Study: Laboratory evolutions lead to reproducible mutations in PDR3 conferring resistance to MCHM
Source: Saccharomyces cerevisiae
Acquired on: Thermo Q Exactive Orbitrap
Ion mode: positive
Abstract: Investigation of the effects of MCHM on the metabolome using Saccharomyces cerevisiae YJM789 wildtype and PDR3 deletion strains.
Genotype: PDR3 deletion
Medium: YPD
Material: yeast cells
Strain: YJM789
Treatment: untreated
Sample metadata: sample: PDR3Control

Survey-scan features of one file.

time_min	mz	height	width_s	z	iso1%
1.49	132.531	4.5e5	3	-	-
1.51	237.124	1.4e6	3	-	-
1.51	143.082	7.1e5	2	-	-
1.51	281.009	6.6e5	3	-	-
1.51	279.133	6.2e5	6	-	-
1.51	159.077	4.6e5	4	-	-
1.51	226.024	3.7e5	5	-	-
1.51	134.045	3.4e5	3	-	-
1.51	113.518	2.6e5	4	-	-
1.52	241.998	1.4e6	4	-	-
1.52	117.068	1.3e6	2	-	-
1.52	196.049	1.0e6	2	-	-
1.52	151.058	1.0e6	2	-	-
1.52	209.997	1.0e6	2	-	-
1.52	134.035	9.2e5	2	-	-
1.52	182.082	8.1e5	3	-	-
1.52	135.028	7.5e5	2	-	-
1.52	71.069	6.7e5	3	-	-
1.52	102.056	5.3e5	4	-	-
1.52	84.912	3.7e5	5	-	-
1.52	201.934	3.2e5	4	-	-
1.52	243.996	2.2e5	3	-	-
1.52	86.909	1.6e5	5	-	-
1.54	124.923	2.3e6	2	-	-
1.54	385.245	2.1e6	3	1	16
1.54	178.024	1.5e6	2	-	-
1.54	309.932	1.4e6	3	-	-
1.54	157.097	1.1e6	5	-	-
1.54	195.997	9.3e5	3	-	-
1.54	227.969	7.9e5	3	-	-
1.54	423.201	7.8e5	3	-	-
1.54	96.081	7.5e5	2	-	-
1.54	326.148	7.2e5	4	-	-
1.54	139.915	5.8e5	10	-	-
1.54	530.298	5.6e5	3	-	-
1.54	208.014	4.2e5	6	-	-
1.54	59.050	3.2e5	4	-	-
1.54	217.119	2.8e5	4	-	-
1.54	282.816	2.6e5	7	-	-
1.54	90.092	2.4e5	14	-	-
1.54	325.960	1.9e5	4	-	-
1.54	409.921	1.5e5	4	-	-
1.54	313.366	1.3e5	9	-	-
1.55	237.988	1.8e6	3	-	-
1.55	291.051	9.4e5	3	-	-
1.55	281.150	9.3e5	3	-	-
1.55	112.896	9.1e5	10	-	-
1.55	277.960	8.3e5	3	-	-
1.55	358.835	7.8e5	7	-	-
1.55	179.028	6.6e5	5	-	-
1.55	297.004	5.7e5	2	-	-
1.55	211.119	4.6e5	2	-	-
1.55	280.819	3.7e5	8	-	-
1.55	194.855	2.8e5	9	-	-
1.55	114.893	2.7e5	10	-	-
1.55	212.852	2.5e5	9	-	-
1.55	232.811	2.0e5	6	-	-
1.55	131.118	1.6e5	4	-	-
1.55	258.900	1.3e5	7	-	-
1.55	268.946	1.2e5	9	-	-
1.55	79.999	1.1e5	3	-	-
1.55	503.334	1.0e5	7	-	-
1.56	312.132	1.7e6	3	-	-
1.56	190.912	1.0e6	9	-	-
1.56	350.088	7.8e5	3	-	-
1.56	237.087	5.1e5	4	-	-
1.56	165.114	5.1e5	4	-	-
1.56	129.103	4.2e5	5	-	-
1.56	337.161	4.0e5	4	-	-
1.56	148.043	3.6e5	4	-	-
1.56	307.838	1.6e5	6	-	-
1.56	256.983	1.5e5	9	-	-
1.56	473.324	1.2e5	10	-	-
1.58	274.874	2.0e6	7	-	-
1.58	432.958	1.5e6	3	-	-
1.58	350.995	9.0e5	3	-	-
1.58	294.844	5.8e5	6	-	-
1.58	177.135	5.7e5	3	-	-
1.58	171.113	5.1e5	4	-	-
1.58	249.062	4.8e5	3	-	-
1.58	276.872	4.6e5	8	-	-
1.58	121.017	4.1e5	8	-	-
1.58	223.876	2.4e5	8	-	-
1.58	462.766	2.3e5	5	-	-
1.58	109.917	2.1e5	8	-	-
1.58	528.756	1.7e5	5	-	-
1.58	127.123	1.3e5	12	-	-
1.58	402.270	1.2e5	8	-	-
1.59	286.176	1.9e6	5	1	12
1.59	542.732	1.9e6	6	1	8
1.59	376.807	1.3e6	6	-	-
1.59	626.693	8.6e5	5	-	-
1.59	267.134	7.8e5	2	-	-
1.59	442.796	6.2e5	6	-	-
1.59	106.951	5.0e5	11	-	-
1.59	628.692	4.5e5	5	-	-
1.59	324.133	4.5e5	4	-	-
1.59	710.655	4.0e5	5	-	-
1.59	526.758	3.9e5	6	-	-
1.59	712.653	2.7e5	4	-	-
1.59	210.883	2.5e5	6	-	-
1.59	306.148	2.5e5	5	-	-
1.59	362.088	2.3e5	3	-	-
1.59	444.794	2.3e5	5	2	81
1.59	546.728	2.2e5	5	-	-
1.59	360.833	2.1e5	6	-	-
1.59	347.183	2.0e5	10	-	-
1.59	126.921	1.9e5	6	-	-
1.59	378.805	1.8e5	3	-	-
1.59	374.229	1.7e5	4	-	-
1.60	170.033	8.8e5	2	-	-
1.60	371.229	7.5e5	2	-	-
1.60	309.062	3.1e5	5	-	-
1.60	409.184	2.7e5	5	-	-
1.60	380.765	2.4e5	6	-	-
1.60	159.092	2.2e5	4	-	-
1.60	610.719	2.2e5	5	-	-
1.60	393.023	2.0e5	4	-	-
1.60	173.202	1.9e5	13	-	-
1.60	365.157	1.7e5	14	-	-
1.60	352.816	1.1e5	6	-	-
1.60	459.308	7.4e4	5	-	-
1.62	341.955	2.4e6	3	-	-
1.62	123.044	2.3e6	3	-	-
1.62	425.916	2.0e6	3	-	-
1.62	212.843	1.3e6	9	-	-
1.62	119.050	8.6e5	3	-	-
1.62	147.044	8.3e5	3	-	-
1.62	453.168	8.2e5	14	1	25
1.62	242.019	6.6e5	3	-	-
1.62	58.066	5.9e5	4	-	-
1.62	401.267	4.8e5	12	-	-
1.62	79.989	4.8e5	4	-	-
1.62	332.218	3.9e5	4	-	-
1.62	296.804	3.4e5	9	-	-
1.62	80.988	3.3e5	8	-	-
1.62	183.078	3.3e5	3	-	-
1.62	321.131	2.2e5	13	-	-
1.62	127.051	1.8e5	2	-	-
1.62	83.071	1.7e5	8	-	-
1.62	541.278	1.7e5	12	-	-
1.62	299.126	1.6e5	8	-	-
1.62	261.074	1.3e5	6	-	-
1.62	311.126	1.0e5	8	-	-
1.62	267.100	8.2e4	6	-	-
1.62	399.251	8.1e4	4	-	-
1.63	251.151	1.5e6	4	-	-
1.63	357.240	1.3e6	11	1	20
1.63	233.079	8.1e5	10	-	-
1.63	262.119	7.3e5	3	-	-
1.63	277.105	4.8e5	10	-	-
1.63	385.272	4.1e5	12	-	-
1.63	405.972	3.6e5	4	-	-
1.63	214.841	3.0e5	9	-	-
1.63	189.053	2.4e5	9	-	-
1.63	289.141	2.4e5	11	-	-
1.63	421.967	2.4e5	3	-	-
1.63	118.066	2.3e5	4	-	-
1.63	429.298	2.3e5	12	-	-
1.63	327.121	2.2e5	13	-	-
1.63	176.885	2.2e5	9	-	-
1.63	231.100	1.8e5	11	-	-
1.63	368.016	1.6e5	3	-	-
1.63	595.361	1.4e5	13	-	-
1.63	298.802	1.2e5	5	-	-
1.63	295.095	9.0e4	6	-	-
1.63	305.100	7.7e4	3	-	-
1.64	176.071	1.4e6	3	-	-
1.64	87.045	1.4e6	3	-	-
1.64	174.887	1.3e6	10	-	-
1.64	330.060	1.3e6	6	1	11
1.64	86.061	1.2e6	5	-	-
1.64	360.213	1.1e6	4	-	-
1.64	167.082	8.3e5	3	-	-
1.64	154.098	7.7e5	3	-	-
1.64	130.065	5.7e5	3	-	-
1.64	384.011	4.1e5	5	-	-
1.64	174.896	3.1e5	10	-	-
1.64	243.134	2.7e5	6	-	-
1.64	190.013	1.9e5	5	-	-
1.64	297.110	1.6e5	12	-	-
1.64	727.366	1.0e5	6	-	-
1.64	141.139	9.2e4	12	-	-
1.64	59.061	8.8e4	6	-	-
1.66	539.319	2.3e6	3	-	-
1.66	281.114	2.0e6	4	1	13
1.66	298.117	1.4e6	4	-	-
1.66	334.981	1.3e6	3	-	-
1.66	279.134	1.3e6	4	-	-
1.66	346.055	1.1e6	6	1	12
1.66	577.275	8.2e5	4	-	-
1.66	157.097	7.3e5	3	-	-
1.66	310.117	6.2e5	4	-	-
1.66	615.231	5.4e5	3	-	-
1.66	295.129	5.3e5	4	-	-
1.66	122.027	4.3e5	3	-	-
1.66	336.073	4.2e5	3	-	-
1.66	344.182	3.8e5	4	-	-
1.66	345.214	3.7e5	4	-	-
1.66	337.057	3.0e5	3	-	-
1.66	83.072	2.2e5	12	-	-
1.66	323.041	2.2e5	4	-	-
1.66	420.034	1.8e5	3	-	-
1.66	294.145	1.8e5	3	-	-
1.66	83.051	1.4e5	10	-	-
1.66	128.107	1.2e5	14	-	-
1.66	144.139	9.8e4	13	-	-
1.67	346.198	1.9e6	4	-	-
1.67	117.103	1.7e6	3	-	-
1.67	256.082	8.3e5	3	-	-
1.67	83.064	6.8e5	10	-	-
1.67	100.076	4.4e5	3	-	-
1.67	124.040	3.5e5	4	-	-
1.67	318.203	3.5e5	4	-	-
1.67	295.046	3.0e5	3	-	-
1.67	182.049	2.6e5	6	-	-
1.67	384.153	2.4e5	3	-	-
1.67	155.082	2.1e5	17	-	-
1.67	201.124	2.0e5	6	-	-
1.67	223.989	2.0e5	10	-	-
1.67	367.152	1.2e5	6	-	-
1.67	199.988	1.0e5	4	-	-
1.67	381.167	1.0e5	7	-	-
1.68	253.119	2.3e6	3	-	-
1.68	357.214	1.0e6	3	-	-
1.68	227.139	9.5e5	3	-	-
1.68	165.114	7.2e5	3	-	-
1.68	134.081	6.8e5	6	-	-
1.68	128.082	6.7e5	4	-	-
1.68	395.170	6.6e5	3	-	-
1.68	257.150	4.8e5	2	-	-
1.68	345.131	3.3e5	5	-	-
1.68	359.229	3.1e5	4	-	-
1.68	441.189	3.1e5	13	-	-
1.68	401.157	3.0e5	3	-	-
1.68	539.299	2.0e5	12	-	-
1.68	170.022	1.6e5	7	-	-
1.68	413.157	1.5e5	3	-	-
1.68	330.203	1.5e5	8	-	-
1.68	385.163	1.5e5	9	-	-
1.68	180.990	1.5e5	7	-	-
1.68	152.057	1.5e5	6	-	-
1.68	397.163	1.5e5	12	-	-
1.68	325.105	1.3e5	8	-	-
1.68	457.184	1.2e5	5	-	-
1.68	383.147	1.2e5	10	-	-
1.68	308.091	1.2e5	4	-	-
1.68	71.061	9.9e4	4	-	-
1.70	331.198	1.6e6	3	-	-
1.70	237.087	1.5e6	5	-	-
1.70	149.993	9.0e5	4	-	-
1.70	369.154	8.0e5	3	-	-
1.70	381.154	6.1e5	3	-	-
1.70	302.171	4.8e5	2	-	-
1.70	316.187	4.0e5	4	-	-
1.70	112.051	3.7e5	2	-	-
1.70	146.093	3.3e5	3	-	-
1.70	224.012	2.8e5	7	-	-
1.70	585.355	2.8e5	3	-	-
1.70	94.066	2.4e5	14	-	-
1.70	357.131	2.1e5	3	-	-
1.70	413.194	2.0e5	11	-	-
1.70	141.959	1.9e5	9	-	-
1.70	122.548	1.9e5	10	-	-
1.70	123.081	1.6e5	10	-	-
1.70	146.060	1.6e5	4	-	-
1.70	339.121	1.6e5	12	-	-
1.70	313.105	1.5e5	8	-	-
1.70	268.176	1.5e5	7	-	-
1.70	743.185	1.3e5	9	-	-
1.70	127.098	1.0e5	11	-	-
1.71	230.114	1.8e6	3	-	-
1.71	280.129	1.4e6	3	-	-
1.71	284.101	6.9e5	2	-	-
1.71	229.119	6.6e5	3	-	-
1.71	318.130	5.9e5	2	-	-
1.71	331.177	5.4e5	3	-	-
1.71	158.913	2.6e5	6	-	-
1.71	167.013	1.7e5	8	-	-
1.71	138.066	1.3e5	13	-	-
1.72	365.180	1.9e6	3	-	-
1.72	268.127	1.5e6	4	-	-
1.72	276.171	1.2e6	3	-	-
1.72	245.114	1.2e6	3	-	-
1.72	332.182	9.9e5	3	-	-
1.72	237.135	9.4e5	4	-	-
1.72	202.007	7.5e5	3	-	-
1.72	326.132	6.6e5	6	-	-
1.72	348.115	2.8e5	5	-	-
1.72	141.114	2.3e5	10	-	-
1.74	362.927	2.3e6	3	-	-
1.74	255.158	1.8e6	3	-	-
1.74	242.926	1.5e6	4	-	-
1.74	242.161	1.4e6	3	-	-
1.74	371.240	1.3e6	3	-	-
1.74	142.939	1.3e6	7	-	-
1.74	232.908	9.1e5	4	-	-
1.74	387.162	8.2e5	3	-	-
1.74	290.109	6.9e5	3	-	-
1.74	195.113	6.3e5	3	-	-
1.74	405.969	6.1e5	5	-	-
1.74	106.951	5.1e5	5	-	-
1.74	215.093	3.9e5	5	-	-
1.74	64.024	3.9e5	6	-	-
1.74	261.131	3.8e5	10	-	-
1.74	174.938	3.4e5	4	-	-
1.74	180.895	2.3e5	4	-	-
1.74	107.967	2.0e5	3	-	-
1.74	304.187	2.0e5	5	-	-
1.74	187.072	1.0e5	3	-	-
1.75	164.921	1.7e6	4	-	-
1.75	64.018	1.1e6	7	-	-
1.75	64.018	1.1e6	6	-	-
1.75	183.965	9.5e5	7	-	-
1.75	340.148	7.4e5	4	-	-
1.75	239.112	7.2e5	4	-	-
1.75	217.105	6.9e5	10	-	-
1.75	65.014	5.4e5	7	-	-
1.75	64.019	4.6e5	6	-	-
1.75	106.040	4.4e5	5	-	-
1.75	247.140	4.3e5	3	-	-
1.75	387.224	3.5e5	3	-	-
1.75	273.167	3.4e5	6	-	-
1.75	511.288	3.2e5	3	-	-
1.75	142.948	3.2e5	6	-	-
1.75	164.930	3.1e5	3	-	-
1.75	64.009	2.5e5	8	-	-
1.75	313.052	2.3e5	4	-	-
1.75	64.021	2.2e5	4	-	-
1.75	331.209	2.0e5	5	-	-
1.75	183.975	1.4e5	3	-	-
1.76	290.171	1.5e6	4	-	-
1.76	144.066	1.4e6	4	-	-
1.76	331.112	9.7e5	3	-	-
1.76	339.164	9.2e5	4	-	-
1.76	341.182	9.2e5	2	-	-
1.76	283.129	8.5e5	5	-	-
1.76	294.155	5.8e5	5	-	-
1.76	312.153	4.6e5	4	-	-
1.76	338.135	3.3e5	8	-	-
1.76	283.152	2.8e5	7	-	-
1.76	281.135	2.1e5	6	-	-
1.76	253.141	1.9e5	5	-	-
1.76	289.154	1.8e5	6	-	-
1.76	437.193	1.7e5	6	-	-
1.76	83.022	1.4e5	3	-	-
1.78	217.119	1.6e6	4	-	-
1.78	198.088	1.1e6	5	-	-
1.78	140.068	1.1e6	7	-	-
1.78	203.114	8.5e5	5	-	-
1.78	329.182	7.8e5	6	-	-
1.78	282.143	7.5e5	3	-	-
1.78	209.129	5.8e5	3	-	-
1.78	277.077	3.3e5	3	-	-
1.78	225.124	2.0e5	5	-	-
1.78	413.324	1.6e5	5	-	-
1.78	329.157	1.4e5	5	-	-
1.78	429.318	1.4e5	5	-	-
1.79	259.129	1.9e6	4	-	-
1.79	233.104	1.8e6	3	-	-
1.79	254.111	1.1e6	3	-	-
1.79	341.267	9.8e5	10	-	-
1.79	143.082	9.0e5	2	-	-
1.79	77.037	6.3e5	5	-	-
1.79	200.114	5.3e5	6	-	-
1.79	97.077	5.0e5	5	-	-
1.79	281.111	4.7e5	3	-	-
1.79	385.293	3.9e5	10	-	-
1.79	369.298	3.2e5	11	-	-
1.79	425.215	3.1e5	10	-	-
1.79	351.164	2.8e5	7	-	-
1.80	422.201	2.2e6	4	-	-
1.80	604.307	1.7e6	3	-	-
1.80	245.114	1.6e6	3	-	-
1.80	472.277	1.6e6	3	-	-
1.80	134.081	1.3e6	4	-	-
1.80	266.111	1.1e6	3	-	-
1.80	315.167	9.9e5	3	-	-
1.80	170.043	9.7e5	3	-	-
1.80	227.103	7.3e5	4	-	-
1.80	125.071	6.9e5	5	-	-
1.80	197.090	4.6e5	3	-	-
1.80	438.174	3.3e5	6	-	-
1.80	57.058	2.7e5	4	-	-
1.80	57.035	1.9e5	6	-	-
1.82	414.235	2.1e6	4	-	-
1.82	131.034	2.0e6	5	-	-
1.82	436.217	1.9e6	4	-	-
1.82	191.041	1.7e6	3	-	-
1.82	298.138	1.6e6	4	-	-
1.82	243.134	1.3e6	4	-	-
1.82	275.135	1.1e6	3	-	-
1.82	582.325	1.1e6	4	-	-
1.82	349.033	6.1e5	3	-	-
1.82	322.107	6.1e5	3	-	-
1.82	172.061	5.8e5	4	-	-
1.82	131.047	5.5e5	3	-	-
1.82	338.093	4.7e5	3	-	-
1.82	85.029	4.2e5	6	-	-
1.82	537.303	4.1e5	3	-	-
